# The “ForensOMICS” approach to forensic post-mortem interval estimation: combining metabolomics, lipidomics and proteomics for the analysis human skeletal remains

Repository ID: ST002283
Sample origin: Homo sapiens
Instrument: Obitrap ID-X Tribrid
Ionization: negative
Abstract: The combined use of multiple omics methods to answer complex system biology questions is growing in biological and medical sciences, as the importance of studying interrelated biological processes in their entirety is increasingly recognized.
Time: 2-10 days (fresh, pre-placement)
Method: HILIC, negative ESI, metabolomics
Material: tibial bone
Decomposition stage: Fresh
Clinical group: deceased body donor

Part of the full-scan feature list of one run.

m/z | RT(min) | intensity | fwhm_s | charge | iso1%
898.628 | 5.86 | 7.4e4 | 29 | - | -
834.653 | 5.86 | 5.3e4 | 16 | - | -
869.521 | 5.87 | 8.9e4 | 7 | 1 | 37
872.606 | 5.87 | 4.9e4 | 27 | - | -
958.666 | 5.87 | 4.5e4 | 14 | - | -
940.713 | 5.88 | 6.9e4 | 25 | - | -
937.509 | 5.88 | 4.2e4 | 6 | 1 | 80
801.535 | 5.89 | 2.4e5 | 6 | 1 | 40
885.546 | 5.89 | 2.3e5 | 6 | 1 | 56
652.485 | 5.89 | 6.4e4 | 8 | - | -
574.283 | 5.89 | 5.0e4 | 3 | - | -
641.453 | 5.89 | 4.6e4 | 9 | 1 | 57
643.441 | 5.91 | 2.3e5 | 6 | 1 | 38
897.626 | 5.91 | 1.3e5 | 30 | - | -
651.481 | 5.92 | 1.4e5 | 8 | - | -
1039.723 | 5.92 | 1.2e5 | 43 | - | -
645.484 | 5.92 | 1.1e5 | 7 | - | -
855.616 | 5.93 | 1.9e5 | 15 | - | -
559.344 | 5.93 | 1.3e5 | 152 | - | -
739.570 | 5.93 | 1.3e5 | 12 | - | -
808.636 | 5.93 | 1.3e5 | 10 | - | -
745.548 | 5.93 | 1.1e5 | 7 | 1 | 43
725.555 | 5.93 | 7.0e4 | 6 | 1 | 32
969.680 | 5.93 | 1.6e5 | 45 | - | -
831.596 | 5.93 | 1.2e5 | 16 | - | -
769.490 | 5.94 | 6.3e4 | 5 | 1 | 43
785.485 | 5.94 | 5.9e4 | 6 | - | -
931.646 | 5.94 | 4.0e4 | 20 | - | -
753.584 | 5.95 | 1.0e5 | 7 | 1 | 55
954.690 | 5.95 | 9.6e4 | 41 | - | -
984.679 | 5.95 | 4.3e4 | 24 | - | -
639.482 | 5.96 | 1.8e5 | 5 | 1 | 35
881.631 | 5.96 | 1.7e5 | 23 | - | -
1013.705 | 5.96 | 1.6e5 | 70 | - | -
694.488 | 5.96 | 1.4e5 | 7 | - | -
729.529 | 5.96 | 1.4e5 | 6 | 1 | 51
970.684 | 5.96 | 1.2e5 | 35 | - | -
939.709 | 5.96 | 1.2e5 | 25 | - | -
667.469 | 5.96 | 9.5e4 | 7 | - | -
1040.726 | 5.96 | 8.6e4 | 30 | - | -
832.599 | 5.96 | 8.4e4 | 14 | - | -
740.574 | 5.96 | 6.8e4 | 9 | - | -
726.384 | 5.96 | 6.2e4 | 85 | - | -
1091.719 | 5.96 | 6.2e4 | 16 | 1 | 75
924.643 | 5.96 | 5.6e4 | 23 | - | -
1064.729 | 5.96 | 4.1e4 | 12 | - | -
369.157 | 5.97 | 1.5e5 | 310 | - | -
879.616 | 5.98 | 1.5e5 | 26 | - | -
1034.715 | 5.98 | 4.3e4 | 19 | - | -
1014.709 | 5.99 | 1.3e5 | 61 | - | -
882.635 | 5.99 | 9.4e4 | 25 | - | -
857.615 | 5.99 | 8.0e4 | 16 | 1 | 52
695.491 | 5.99 | 4.8e4 | 6 | - | -
783.596 | 5.99 | 4.7e4 | 10 | 1 | 64
1031.698 | 5.99 | 4.4e4 | 14 | - | -
747.563 | 6.00 | 5.5e4 | 6 | - | -
600.299 | 6.01 | 9.7e4 | 6 | 1 | 34
835.589 | 6.01 | 6.5e4 | 56 | 1 | 51
791.474 | 6.01 | 5.8e4 | 9 | 1 | 59
795.506 | 6.02 | 6.0e4 | 10 | 1 | 64
880.619 | 6.03 | 8.4e4 | 34 | - | -
759.565 | 6.03 | 7.1e4 | 7 | 1 | 56
1050.710 | 6.03 | 4.5e4 | 20 | - | -
611.466 | 6.04 | 8.3e4 | 6 | 1 | 58
845.611 | 6.04 | 6.5e4 | 31 | 1 | 60
905.632 | 6.05 | 8.6e4 | 65 | - | -
826.609 | 6.05 | 7.1e4 | 25 | - | -
811.500 | 6.05 | 6.6e4 | 18 | 1 | 65
776.573 | 6.05 | 5.7e4 | 12 | - | -
747.539 | 6.05 | 4.8e4 | 6 | - | -
691.535 | 6.06 | 8.6e4 | 49 | - | -
895.647 | 6.06 | 5.1e4 | 14 | - | -
831.548 | 6.07 | 8.4e4 | 6 | 1 | 48
891.615 | 6.07 | 4.6e4 | 38 | - | -
809.611 | 6.08 | 2.2e5 | 8 | 1 | 48
921.663 | 6.08 | 1.7e5 | 10 | - | -
667.512 | 6.08 | 1.0e5 | 6 | 1 | 45
761.555 | 6.08 | 9.5e4 | 27 | - | -
712.480 | 6.08 | 5.9e4 | 8 | - | -
1123.873 | 6.08 | 4.0e4 | 11 | - | -
827.582 | 6.08 | 4.0e4 | 5 | 1 | 73
598.503 | 6.09 | 1.8e5 | 7 | 1 | 42
588.474 | 6.09 | 6.4e4 | 7 | - | -
1136.652 | 6.09 | 5.5e4 | 4 | - | -
983.676 | 6.09 | 5.3e4 | 9 | - | -
1121.710 | 6.09 | 4.1e4 | 21 | - | -
823.626 | 6.10 | 2.1e5 | 14 | 1 | 53
922.611 | 6.10 | 6.5e4 | 6 | - | -
615.494 | 6.10 | 6.1e4 | 6 | - | -
467.445 | 6.10 | 5.9e4 | 5 | - | -
861.548 | 6.10 | 5.0e4 | 4 | - | -
862.643 | 6.10 | 4.9e4 | 14 | - | -
406.268 | 6.10 | 4.8e4 | 52 | - | -
757.559 | 6.10 | 4.1e4 | 8 | - | -
1019.698 | 6.11 | 2.1e5 | 77 | 1 | 82
802.588 | 6.11 | 6.4e4 | 19 | - | -
713.481 | 6.11 | 4.3e4 | 12 | - | -
688.498 | 6.12 | 1.4e5 | 21 | 1 | 50
825.605 | 6.12 | 1.3e5 | 24 | - | -
922.667 | 6.12 | 1.0e5 | 9 | - | -
865.637 | 6.12 | 9.6e4 | 31 | - | -
785.485 | 6.12 | 4.3e4 | 9 | - | -
661.479 | 6.13 | 1.1e5 | 7 | 1 | 57
906.634 | 6.13 | 6.3e4 | 33 | - | -
968.220 | 6.14 | 1.3e5 | 5 | 1 | 89
943.200 | 6.14 | 1.0e5 | 5 | 1 | 71
1075.722 | 6.14 | 8.8e4 | 23 | - | -
859.587 | 6.14 | 8.4e4 | 11 | 1 | 50
941.201 | 6.14 | 8.3e4 | 6 | - | -
942.202 | 6.14 | 8.0e4 | 5 | - | -
1065.208 | 6.14 | 5.2e4 | 5 | 2 | 96
692.538 | 6.14 | 4.9e4 | 47 | - | -
892.616 | 6.14 | 4.0e4 | 34 | - | -
639.481 | 6.15 | 8.0e4 | 5 | 1 | 37
945.664 | 6.15 | 7.4e4 | 28 | - | -
1049.705 | 6.15 | 5.9e4 | 35 | - | -
794.616 | 6.15 | 5.5e4 | 14 | - | -
1033.712 | 6.15 | 5.3e4 | 11 | - | -
845.573 | 6.16 | 7.3e4 | 7 | 1 | 60
723.539 | 6.16 | 7.1e4 | 11 | - | -
767.563 | 6.16 | 4.0e4 | 8 | - | -
1095.693 | 6.16 | 3.9e4 | 34 | - | -
1076.726 | 6.17 | 5.1e4 | 26 | - | -
788.574 | 6.17 | 4.4e4 | 12 | - | -
1031.697 | 6.19 | 4.8e4 | 9 | - | -
540.461 | 6.20 | 1.4e5 | 6 | 1 | 39
705.528 | 6.20 | 1.2e5 | 15 | 1 | 46
787.571 | 6.20 | 8.5e4 | 10 | - | -
821.573 | 6.20 | 5.8e4 | 21 | 1 | 63
735.539 | 6.20 | 5.3e4 | 8 | - | -
919.647 | 6.20 | 4.5e4 | 23 | 1 | 88
1060.732 | 6.20 | 4.2e4 | 17 | - | -
491.248 | 6.20 | 4.0e4 | 15 | - | -
1044.698 | 6.20 | 4.0e4 | 17 | - | -
654.438 | 6.20 | 3.9e4 | 5 | - | -
687.495 | 6.20 | 1.6e5 | 19 | - | -
714.514 | 6.20 | 1.5e5 | 20 | 1 | 41
1012.693 | 6.20 | 1.2e5 | 37 | - | -
840.625 | 6.20 | 1.2e5 | 35 | - | -
772.374 | 6.20 | 1.1e5 | 66 | - | -
1063.685 | 6.20 | 6.3e4 | 16 | - | -
725.553 | 6.20 | 4.3e4 | 6 | - | -
530.432 | 6.20 | 4.3e4 | 4 | - | -
596.487 | 6.20 | 3.9e4 | 3 | - | -
699.529 | 6.22 | 1.4e5 | 21 | - | -
951.672 | 6.22 | 1.1e5 | 29 | 1 | 87
1047.688 | 6.22 | 5.2e4 | 13 | - | -
1074.711 | 6.22 | 5.0e4 | 20 | - | -
946.666 | 6.22 | 4.3e4 | 25 | - | -
807.558 | 6.22 | 4.2e4 | 6 | 1 | 61
1079.706 | 6.24 | 3.9e4 | 3 | - | -
875.621 | 6.25 | 1.5e5 | 24 | 1 | 48
601.409 | 6.25 | 5.0e4 | 6 | - | -
753.585 | 6.26 | 1.8e5 | 6 | 1 | 49
801.586 | 6.26 | 7.9e4 | 8 | - | -
815.552 | 6.26 | 5.3e4 | 5 | - | -
1059.728 | 6.26 | 4.6e4 | 20 | - | -
814.609 | 6.27 | 8.2e4 | 18 | - | -
735.564 | 6.27 | 6.1e4 | 6 | - | -
874.608 | 6.27 | 5.8e4 | 13 | - | -
570.472 | 6.27 | 4.2e4 | 4 | - | -
605.334 | 6.27 | 4.1e4 | 17 | - | -
907.648 | 6.28 | 1.9e5 | 11 | 1 | 69
645.484 | 6.28 | 1.5e5 | 8 | 1 | 38
749.558 | 6.28 | 9.8e4 | 6 | - | -
765.549 | 6.28 | 7.6e4 | 6 | - | -
706.597 | 6.29 | 1.4e5 | 6 | 1 | 45
833.648 | 6.29 | 6.1e4 | 10 | - | -
696.568 | 6.29 | 4.8e4 | 7 | - | -
769.489 | 6.29 | 4.6e4 | 6 | - | -
813.606 | 6.30 | 1.5e5 | 23 | - | -
1089.703 | 6.30 | 5.5e4 | 20 | 1 | 68
797.575 | 6.30 | 4.7e4 | 32 | 1 | 71
1048.690 | 6.30 | 4.0e4 | 10 | - | -
767.565 | 6.31 | 2.1e5 | 7 | 1 | 41
974.698 | 6.31 | 1.3e5 | 12 | - | -
749.515 | 6.33 | 4.5e4 | 4 | - | -
606.322 | 6.33 | 4.2e4 | 11 | - | -
861.643 | 6.34 | 2.0e5 | 7 | - | -
823.590 | 6.34 | 1.6e5 | 32 | 1 | 59
856.620 | 6.34 | 1.2e5 | 17 | - | -
727.534 | 6.34 | 1.2e5 | 5 | 1 | 39
795.505 | 6.34 | 8.8e4 | 7 | 1 | 53
643.469 | 6.34 | 7.1e4 | 8 | - | -
871.590 | 6.34 | 6.5e4 | 5 | - | -
846.614 | 6.34 | 4.9e4 | 7 | - | -
888.623 | 6.34 | 4.7e4 | 10 | - | -
839.621 | 6.35 | 1.9e5 | 34 | - | -
1028.705 | 6.35 | 6.6e4 | 39 | - | -
786.527 | 6.35 | 4.8e4 | 9 | - | -
440.887 | 6.35 | 4.3e4 | 68 | - | -
1015.719 | 6.36 | 1.2e5 | 68 | - | -
974.599 | 6.37 | 1.2e5 | 5 | 1 | 53
670.488 | 6.37 | 9.2e4 | 9 | - | -
696.503 | 6.37 | 7.3e4 | 7 | - | -
669.485 | 6.37 | 6.3e4 | 6 | - | -
926.659 | 6.37 | 4.0e4 | 71 | - | -
973.695 | 6.38 | 2.1e5 | 13 | - | -
761.554 | 6.38 | 1.5e5 | 7 | 1 | 51
832.635 | 6.38 | 1.1e5 | 9 | - | -
